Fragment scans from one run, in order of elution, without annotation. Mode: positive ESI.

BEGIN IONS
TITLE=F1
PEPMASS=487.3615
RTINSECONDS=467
135.0936 25
137.0483 15
162.0473 13
220.9645 8
225.0282 10
250.7983 7
268.2093 17
290.2915 10
303.1794 9
315.1886 10
321.2949 6
335.1883 12
343.2193 12
347.1352 6
365.1971 8
369.2997 17
381.0776 6
407.2110 8
484.2451 7
484.9759 7
487.3586 100
END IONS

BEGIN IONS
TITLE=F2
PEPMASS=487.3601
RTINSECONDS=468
135.1030 15
158.0715 14
159.0653 14
167.0733 12
170.9989 9
238.0792 9
242.1450 14
248.1705 13
267.1363 9
296.1428 12
315.1853 8
317.2284 8
320.2449 8
321.2453 6
342.2198 12
343.2194 23
349.8332 10
373.0300 11
400.3093 9
421.2413 14
432.8952 10
450.2587 8
465.0526 11
471.3107 10
484.4510 8
485.3615 13
487.3618 100
END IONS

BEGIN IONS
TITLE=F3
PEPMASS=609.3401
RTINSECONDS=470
86.0959 9
88.0415 8
121.1030 7
137.1019 10
140.9598 6
184.0746 24
195.1046 9
204.0908 8
207.1034 7
210.0028 8
222.9964 5
234.2151 7
235.0920 7
311.2241 6
321.2379 7
355.2151 6
357.3124 7
367.1677 6
368.2998 6
369.2503 9
384.3600 8
407.2033 9
464.2599 6
467.3677 6
468.3712 6
469.3234 5
469.4268 7
487.3035 6
512.3190 7
513.9786 5
547.2357 6
583.3679 7
590.4373 8
607.2972 5
607.3315 6
609.3400 100
END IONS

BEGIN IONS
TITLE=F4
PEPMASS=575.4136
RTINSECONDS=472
117.0918 10
122.9141 9
177.1087 8
201.1307 6
214.0748 7
214.9716 8
227.1799 10
242.1815 7
272.2444 7
277.2194 10
286.3116 10
291.2366 8
292.1974 8
297.2343 11
321.1875 9
321.2338 5
323.2177 8
323.2427 10
336.2294 6
343.2281 8
350.3010 6
366.0440 10
370.3427 7
405.2071 8
425.3217 6
444.9125 7
492.3264 5
493.1956 6
502.4830 8
513.3061 5
520.5145 9
544.2159 10
575.4113 100
END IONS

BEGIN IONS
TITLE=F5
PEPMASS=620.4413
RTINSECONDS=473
105.9835 42
123.9985 30
126.0009 26
162.9948 37
179.8626 30
184.0846 47
185.0635 32
230.9224 45
235.1280 40
280.2727 25
289.9439 31
310.9919 35
321.2364 64
321.2702 27
324.2191 27
331.9566 34
336.2804 37
344.2297 30
373.9610 29
393.9781 42
413.9933 38
415.9771 33
416.9716 27
455.9639 25
457.9968 25
476.0010 51
477.9900 27
478.3266 27
505.2271 29
540.0052 100
540.0597 26
557.9958 33
558.0342 35
567.2324 32
617.5721 25
620.4441 55
END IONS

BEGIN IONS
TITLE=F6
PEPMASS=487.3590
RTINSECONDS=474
107.0874 16
119.0704 11
125.0056 8
125.1367 12
150.9751 16
190.1686 11
264.2682 14
296.2962 8
311.2446 7
312.2589 12
330.1737 11
345.2301 12
353.2390 6
363.2505 9
374.3436 8
433.2088 13
469.2666 9
471.3444 7
485.2249 8
487.3590 100
END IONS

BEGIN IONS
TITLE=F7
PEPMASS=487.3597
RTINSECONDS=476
89.0609 9
114.8532 5
123.1149 9
164.9193 9
201.0943 9
203.1460 8
214.1275 7
236.0558 9
245.0829 6
307.2423 8
310.3127 9
313.2751 7
321.2413 9
333.9846 9
343.2277 5
357.2030 7
376.1035 8
385.3656 9
389.3444 10
392.6618 5
417.1749 8
445.0053 6
464.7221 10
468.3157 5
468.3458 6
470.4087 7
476.3772 9
485.3610 8
485.4573 6
487.3614 100
END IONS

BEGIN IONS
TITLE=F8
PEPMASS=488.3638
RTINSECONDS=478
95.0855 33
164.9296 38
194.0121 37
225.1028 15
246.1173 28
264.2039 20
283.2797 19
313.0502 26
349.2013 30
352.8399 26
365.1364 27
367.0342 31
367.1256 21
368.9981 21
371.1472 21
377.3036 39
397.3239 28
408.1021 24
429.3002 27
486.3560 24
486.5094 22
486.5927 38
488.3606 100
END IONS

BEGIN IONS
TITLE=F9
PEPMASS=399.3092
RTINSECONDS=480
70.9511 9
82.0661 8
86.0958 9
102.0911 10
183.7925 5
183.9218 7
184.0714 9
185.1315 5
255.9592 12
264.2622 4
309.1480 7
319.1964 6
322.1437 4
322.3507 8
354.2828 7
399.3078 100
END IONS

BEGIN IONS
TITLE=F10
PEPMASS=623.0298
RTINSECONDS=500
133.0658 22
137.0599 19
155.0124 21
173.0323 20
184.0675 26
207.1004 16
208.9611 19
219.1922 29
227.9239 19
247.9731 30
257.9441 25
259.2514 16
270.0027 21
270.3312 26
285.0052 17
287.9525 32
291.1285 19
291.9295 19
293.1399 16
332.9937 19
341.2971 21
353.9496 31
373.9748 22
395.9698 17
413.9778 21
439.4106 22
440.4214 23
456.9771 19
476.0002 22
478.3447 18
522.5445 19
531.2962 19
540.0029 100
541.0023 16
558.0220 20
623.0343 23
END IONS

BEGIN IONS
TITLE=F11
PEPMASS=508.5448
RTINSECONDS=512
89.0722 8
99.0828 13
102.0910 15
107.0875 13
121.1051 12
134.0997 12
151.0999 17
153.0659 12
156.0487 14
165.0905 14
184.0728 11
192.7737 10
210.1064 14
214.1509 13
246.2234 12
255.1202 11
256.2632 12
299.3051 12
313.0573 14
325.2121 8
325.9796 15
336.1864 10
375.3217 10
411.3856 7
418.3901 13
450.8661 6
451.3423 8
452.3278 13
462.9843 12
465.5156 7
465.9446 7
486.8296 18
489.3416 10
491.3444 17
505.4203 10
508.5434 100
END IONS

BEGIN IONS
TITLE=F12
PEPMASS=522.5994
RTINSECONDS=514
52.8969 15
82.0733 16
87.0484 11
98.9872 12
108.0875 10
133.1003 7
140.0668 12
167.0964 10
179.0801 8
184.0729 9
252.9880 11
270.3183 8
271.3144 8
274.1902 6
293.2083 6
295.9855 8
319.1751 6
326.1664 9
343.3018 7
352.3511 7
355.1851 7
383.3591 10
384.3639 11
417.2526 9
419.1306 7
441.3568 8
492.4997 6
501.8161 10
503.4115 13
506.5294 9
519.2739 8
520.4342 7
520.5839 7
520.8333 9
522.5974 100
END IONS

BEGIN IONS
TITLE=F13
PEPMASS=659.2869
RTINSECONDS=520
93.0689 3
95.0876 6
105.0324 4
117.0470 6
128.9571 5
136.0612 9
137.0951 5
148.0636 5
180.0418 4
184.0761 6
197.1704 5
205.1174 4
233.1699 5
264.2689 7
288.1938 6
296.1225 5
299.1231 5
301.2930 4
302.1411 6
325.2124 4
373.4029 6
385.1479 4
439.2007 5
475.4111 4
492.0061 4
495.2787 4
519.0207 4
563.5806 4
581.2386 5
582.2415 4
583.2457 5
603.2289 4
639.3256 4
644.3006 4
648.6927 5
659.2858 100
END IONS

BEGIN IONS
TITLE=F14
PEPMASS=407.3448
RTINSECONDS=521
80.0600 11
87.1022 12
123.0842 11
125.0037 10
147.1218 12
181.0996 13
184.0731 58
185.0100 13
185.0641 9
194.0400 8
199.0001 7
216.1835 11
237.1448 10
250.1789 7
260.0078 13
262.2499 9
264.2721 58
264.2962 9
265.2719 16
285.2708 10
287.0530 7
304.2745 14
307.3300 7
316.2699 11
327.0648 9
345.2790 7
347.1654 8
362.3768 7
364.2675 12
365.3116 10
368.3726 10
404.7444 8
405.2165 9
405.2685 9
405.3485 10
407.3425 100
END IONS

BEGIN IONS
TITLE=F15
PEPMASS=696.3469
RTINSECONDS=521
112.1172 11
184.0757 18
185.1182 10
185.1371 9
189.1207 11
189.1617 9
213.1168 8
239.1572 6
256.8219 10
270.3201 6
273.2038 6
282.2705 6
284.2645 7
313.2757 8
335.2689 7
338.1212 7
340.2996 6
368.3574 6
393.0921 10
397.3799 9
525.1763 20
581.2492 13
582.2377 17
584.5692 6
618.4044 9
629.4270 7
637.3037 35
638.1043 7
638.3111 16
638.3956 7
658.6385 9
659.2882 100
659.4346 11
660.2892 20
672.5620 7
692.5139 9
END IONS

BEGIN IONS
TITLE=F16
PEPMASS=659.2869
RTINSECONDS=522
96.0455 8
126.9827 9
128.0692 9
136.0659 7
173.0900 8
184.0722 9
252.1666 5
254.1434 5
270.1598 8
274.1013 7
275.0961 8
281.2927 8
284.3046 7
302.2977 10
311.3013 9
314.7761 6
337.0169 7
369.2772 7
391.1670 6
392.2017 6
394.0838 7
409.1672 8
502.4977 7
517.3959 7
520.4887 6
526.2094 6
552.4189 8
582.2355 7
583.2401 8
590.6161 7
623.4762 6
638.2928 7
639.3046 9
657.3787 6
657.6438 6
659.2863 100
END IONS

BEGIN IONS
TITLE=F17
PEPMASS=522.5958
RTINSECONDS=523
108.0442 13
116.9825 6
138.0276 8
155.0151 6
165.0217 9
175.0282 9
181.8574 9
184.0700 8
185.0722 10
206.0921 10
213.1632 6
215.0334 10
228.1584 7
251.2553 7
266.1983 8
270.3168 7
285.0224 9
287.2416 6
310.3062 9
321.2098 7
340.3545 8
343.3093 7
360.3400 8
361.0800 6
361.3822 9
413.0204 8
425.4004 6
430.3226 7
455.9033 7
475.2896 6
477.9890 6
482.3841 7
487.3257 7
506.2344 7
518.7761 7
522.6000 100
END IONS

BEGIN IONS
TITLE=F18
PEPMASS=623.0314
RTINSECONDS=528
138.0579 50
149.1370 30
171.1211 28
197.0419 27
211.1075 39
224.9777 31
254.9203 29
257.9794 32
264.2705 33
265.2617 29
313.2719 28
315.1606 29
319.2710 29
342.2308 28
351.2251 30
400.3212 34
438.2511 40
439.4357 37
455.9787 29
459.3951 30
477.9828 60
495.9908 30
521.3036 35
539.3070 67
540.0020 92
540.0749 37
553.5079 30
556.9319 36
558.0269 43
561.3644 32
569.4042 32
575.3727 42
604.8113 40
620.5110 42
621.4905 39
623.0291 100
END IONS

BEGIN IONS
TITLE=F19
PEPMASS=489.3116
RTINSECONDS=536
119.0836 12
125.1280 10
156.1058 6
217.1165 9
231.1313 7
259.0915 5
293.1502 8
298.2433 8
301.2029 6
307.0997 6
313.2753 5
343.1506 7
344.2746 11
368.8835 5
370.3434 8
378.2965 6
387.2295 9
390.3022 6
399.3273 8
429.3207 6
443.1959 5
445.2446 7
473.4404 7
486.3515 5
487.2374 5
487.3519 7
489.3097 100
END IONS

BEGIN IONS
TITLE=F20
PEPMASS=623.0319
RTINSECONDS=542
125.9990 48
155.0125 31
184.0755 41
184.8882 34
200.0557 41
206.9690 34
234.1816 45
250.9118 31
264.2694 31
265.2649 32
269.9409 35
274.9279 35
284.2710 36
309.9489 31
330.3369 30
330.9622 36
352.9387 35
393.9908 34
413.9853 40
433.9960 31
477.9934 32
479.0279 40
508.4236 35
530.3624 37
538.0488 34
539.6130 32
540.0007 100
541.0130 32
558.0342 37
565.0014 38
565.3889 58
578.5813 34
587.5861 31
605.3981 31
619.3483 36
623.0351 53
END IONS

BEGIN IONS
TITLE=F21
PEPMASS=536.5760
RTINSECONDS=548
81.0715 12
102.1010 13
142.0663 17
157.1057 14
184.0754 10
264.2724 14
270.2772 11
271.3305 15
276.1089 13
281.2924 18
282.2806 18
283.0856 9
283.1859 11
283.2733 10
283.3197 11
284.2936 12
285.3006 14
286.0767 14
293.2114 14
296.3273 10
347.3019 10
366.3762 14
397.3713 26
398.3660 10
403.1816 12
424.4497 15
436.4922 14
457.3257 12
480.3075 12
491.2384 15
494.3670 9
496.2936 19
520.5698 9
521.4137 10
535.0233 10
536.5734 100
END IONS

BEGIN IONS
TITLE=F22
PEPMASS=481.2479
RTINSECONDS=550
85.1028 15
87.0317 15
116.9308 16
120.0836 11
165.1749 11
184.0756 12
201.0579 14
202.0739 8
223.0647 16
228.2304 15
233.0150 11
245.2295 13
253.1873 10
254.2765 16
291.1086 10
292.1099 11
292.2289 11
296.3311 15
327.2763 12
342.3339 9
344.1348 10
376.1426 12
417.0050 7
419.4197 6
425.1774 10
426.2171 6
436.1398 16
438.4760 8
440.2927 7
443.2005 10
465.3787 9
479.3893 11
479.5286 14
481.2507 100
END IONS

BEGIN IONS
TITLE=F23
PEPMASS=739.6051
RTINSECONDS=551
86.0996 4
117.0922 3
120.9697 3
138.0580 3
146.9868 4
164.0076 12
168.0641 3
184.0747 32
185.0812 7
239.2310 4
256.7487 4
272.0518 3
379.0360 4
381.2982 100
381.3540 4
382.3007 21
383.3088 8
385.2421 5
439.3508 3
464.4532 3
496.3633 3
558.4839 6
580.5919 3
593.0684 3
597.5082 3
599.5107 5
600.5011 5
601.5182 7
602.5155 5
603.5303 11
639.4459 4
682.4790 12
696.4377 3
697.4973 3
697.5156 3
705.7380 4
END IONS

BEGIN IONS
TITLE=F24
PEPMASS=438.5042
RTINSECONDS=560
111.0817 9
124.0186 13
125.1368 11
172.9853 10
184.0727 17
185.9708 10
187.0703 10
189.0056 9
214.2526 11
223.9054 12
242.2469 13
262.9904 12
267.9424 11
270.3061 13
271.1177 6
280.2931 10
281.1090 16
283.0521 13
287.3086 14
315.2309 11
326.2941 12
327.3170 10
368.3376 12
378.6754 10
385.2057 9
438.5034 100
END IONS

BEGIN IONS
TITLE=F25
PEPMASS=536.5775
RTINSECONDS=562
139.1481 12
147.0587 11
181.0964 13
184.0725 23
200.0665 12
200.2043 14
221.1534 10
240.2429 8
240.9520 11
242.8503 9
245.1542 9
247.2346 13
256.2601 10
265.2223 11
267.1844 14
281.2921 14
282.2865 25
284.2921 31
284.3341 23
285.2935 10
299.3083 8
319.1744 10
355.3042 10
355.3754 8
368.3754 10
422.1711 10
425.4121 11
446.8603 10
472.3763 13
479.3577 8
492.5489 8
494.3797 9
495.2817 11
501.4500 11
521.3995 11
536.5777 100
END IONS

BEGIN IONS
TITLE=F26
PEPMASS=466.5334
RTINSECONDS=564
59.9560 5
102.0949 7
110.0971 6
124.9411 5
127.9587 4
135.0034 6
151.1265 6
156.8341 4
177.1114 7
181.1205 4
184.0698 5
194.0533 4
197.0471 4
210.0427 5
214.2524 6
239.1503 4
242.2847 15
243.0672 4
267.7664 4
307.0296 6
328.3197 5
335.0169 5
363.0269 3
377.1602 4
381.2867 4
385.1936 3
391.3549 3
416.1034 6
418.2919 4
435.5329 3
459.4663 4
462.2824 4
464.3515 6
466.5333 100
END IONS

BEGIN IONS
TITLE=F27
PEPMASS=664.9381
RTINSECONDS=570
87.0464 64
107.0895 53
117.0920 76
121.1007 82
132.9191 69
133.0842 59
200.1259 52
201.1113 84
210.1236 54
263.9810 52
264.2673 99
265.2789 53
269.1379 86
280.2699 79
286.3121 61
291.1897 56
309.2632 56
311.2905 63
323.3899 54
335.2029 59
419.2198 64
425.3922 54
433.8757 64
489.3194 61
509.4187 53
522.5101 100
551.3117 55
551.3510 64
624.9854 69
631.6173 74
646.6415 61
649.4210 53
659.4337 62
661.4617 53
661.5311 61
663.4042 61
END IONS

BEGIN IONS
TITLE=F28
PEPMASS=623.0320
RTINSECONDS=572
101.0654 23
144.0027 18
166.0985 24
199.1824 19
207.0263 17
229.1262 25
242.2915 20
251.1387 18
264.2684 16
266.9967 20
267.2729 17
274.1278 24
275.1754 22
277.2203 15
282.2805 19
283.2820 15
308.2856 19
333.9525 18
373.9599 22
393.9635 16
413.9743 17
423.3084 16
435.7498 16
437.4028 15
456.9820 18
470.3362 20
477.9863 28
495.0972 17
521.5733 19
521.6051 17
539.9989 40
602.0089 19
620.4201 27
620.9056 17
621.4032 16
623.0331 100
END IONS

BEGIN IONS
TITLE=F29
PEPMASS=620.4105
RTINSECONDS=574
92.0820 55
125.0725 41
133.0247 43
133.0897 86
138.0579 52
145.0890 46
159.1030 53
166.0907 48
169.1946 45
175.1307 70
176.9505 36
177.1084 66
186.0740 36
188.1051 100
235.1348 46
264.2721 81
292.2119 41
314.2544 51
320.1774 52
341.3012 37
377.2228 41
425.3516 45
439.4238 56
447.2648 41
455.3389 54
465.2457 40
478.0540 53
508.5403 53
519.3782 40
529.7813 55
535.4561 47
558.2228 52
607.4983 38
618.3644 45
618.5860 50
620.4016 64
END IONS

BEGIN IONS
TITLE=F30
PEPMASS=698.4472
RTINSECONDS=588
87.0458 57
104.1113 15
145.0890 13
157.1261 12
159.1380 11
175.1386 13
184.0745 100
200.1205 58
203.1288 29
204.0848 21
229.1425 28
233.1737 19
235.1679 16
253.1426 13
255.1612 14
258.1638 13
260.0938 12
261.1708 18
285.7036 12
287.1939 17
319.1783 16
319.2149 18
320.2161 13
337.2256 12
342.1983 14
345.7328 13
359.2497 12
387.2449 15
417.2455 19
503.3172 13
519.4998 13
591.3811 14
626.8451 12
691.0695 13
696.4624 14
698.4510 87
END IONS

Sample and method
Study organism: Homo sapiens
Instrument: maXis
Preparation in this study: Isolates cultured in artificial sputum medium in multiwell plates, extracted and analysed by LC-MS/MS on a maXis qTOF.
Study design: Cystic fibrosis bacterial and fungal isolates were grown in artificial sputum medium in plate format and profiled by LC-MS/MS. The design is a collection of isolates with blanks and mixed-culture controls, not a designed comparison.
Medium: artificial sputum medium
Material: culture
Dataset: CF Strains ASM Media
Keywords: Cystic Fibrosis, isolates, pathogen
